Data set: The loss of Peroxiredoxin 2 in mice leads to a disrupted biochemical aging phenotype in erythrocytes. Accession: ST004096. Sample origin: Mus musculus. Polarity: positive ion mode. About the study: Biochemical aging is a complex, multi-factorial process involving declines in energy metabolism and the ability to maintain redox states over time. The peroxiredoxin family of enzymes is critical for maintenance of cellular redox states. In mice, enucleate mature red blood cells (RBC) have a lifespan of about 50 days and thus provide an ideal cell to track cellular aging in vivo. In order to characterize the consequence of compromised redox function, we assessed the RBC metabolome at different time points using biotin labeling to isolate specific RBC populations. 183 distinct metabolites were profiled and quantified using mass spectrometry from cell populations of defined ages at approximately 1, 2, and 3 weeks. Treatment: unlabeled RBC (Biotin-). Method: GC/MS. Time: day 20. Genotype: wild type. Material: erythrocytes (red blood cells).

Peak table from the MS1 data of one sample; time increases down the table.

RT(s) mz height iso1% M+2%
602 223.1 2.2e5 - -
602 163.3 1.6e5 - -
602 208.2 1.6e5 - -
602 176.1 1.4e5 - -
602 129.1 1.2e5 - -
602 144.4 1.1e5 - -
602 174.2 1.0e5 - -
602 62.4 9.5e4 - -
602 70.2 9.5e4 - -
602 85.3 8.6e4 - -
602 159.1 8.3e4 - -
602 128.1 7.8e4 - -
602 169.1 7.7e4 - -
602 65.1 7.5e4 - -
602 103.9 6.7e4 - -
602 155.1 6.7e4 - -
602 164.1 6.6e4 - -
602 104.9 6.4e4 - -
602 121.2 6.2e4 - -
604 96.1 6.7e4 - -
604 218.3 6.5e4 - -
604 266.2 8.2e4 - -
604 217.3 1.7e5 - -
604 280.3 7.6e4 - -
604 265.2 1.6e5 - -
605 205.9 8.9e4 - -
605 95.6 6.5e4 - -
606 361.2 7.6e4 - -
607 257.2 2.4e5 - -
607 74.1 1.5e5 - -
607 72.2 1.2e5 - -
607 241.1 1.2e5 - -
607 273.2 1.1e5 - -
607 256.2 7.3e4 - -
607 59.1 6.5e4 - -
607 214.3 6.5e4 - -
607 229.2 8.5e4 - -
607 258.2 8.0e4 - -
607 204.3 7.0e4 - -
607 173.2 7.0e4 - -
607 131.1 6.9e4 - -
607 216.2 6.4e4 - -
607 200.3 1.1e5 25 -
607 133.0 7.8e4 - -
607 140.7 7.4e4 - -
608 217.2 8.7e4 - -
608 146.2 7.4e4 - -
609 96.1 7.3e4 - -
610 76.1 6.2e4 - -
610 157.2 2.7e5 15 -
610 255.7 1.5e5 - -
610 142.2 1.1e5 - -
610 69.0 7.6e4 - -
612 206.4 1.1e5 - -
612 209.1 8.9e4 - -
614 96.1 9.4e4 - -
615 319.3 6.4e4 - -
615 157.1 6.3e4 - -
615 191.2 2.0e5 - -
615 72.2 1.4e5 - -
615 148.1 9.5e4 - -
615 190.5 8.3e4 - -
615 69.1 6.6e4 - -
615 305.1 7.9e4 33 27
615 149.2 6.8e4 - -
615 133.0 9.1e4 - -
616 206.2 9.9e4 - -
616 205.0 8.6e4 - -
617 209.2 8.1e4 - -
617 96.2 7.7e4 - -
617 204.2 9.3e4 - -
618 146.3 7.6e4 - -
618 221.2 8.3e4 - -
619 72.5 1.6e5 - -
619 146.7 1.5e5 - -
620 285.3 2.0e5 22 -
620 129.1 1.3e5 - -
620 145.2 6.6e4 - -
620 117.1 2.2e5 14 -
620 191.2 8.7e4 - -
620 116.1 7.3e4 - -
620 74.1 1.1e5 - -
620 131.2 8.9e4 - -
621 96.1 1.2e5 - -
621 69.0 7.1e4 - -
621 206.4 6.4e4 - -
621 133.1 6.9e4 - -
622 146.4 9.7e4 - -
623 299.2 6.7e4 - -
623 208.1 1.7e5 - -
625 405.0 1.3e5 - -
625 327.1 1.6e5 29 14
625 75.9 7.2e4 - -
625 209.2 1.1e5 - -
625 131.0 7.1e4 - -
626 205.3 7.4e4 - -
626 148.1 9.3e4 - -
627 149.2 9.3e4 - -
627 264.3 1.5e5 - -
628 191.1 9.4e4 - -
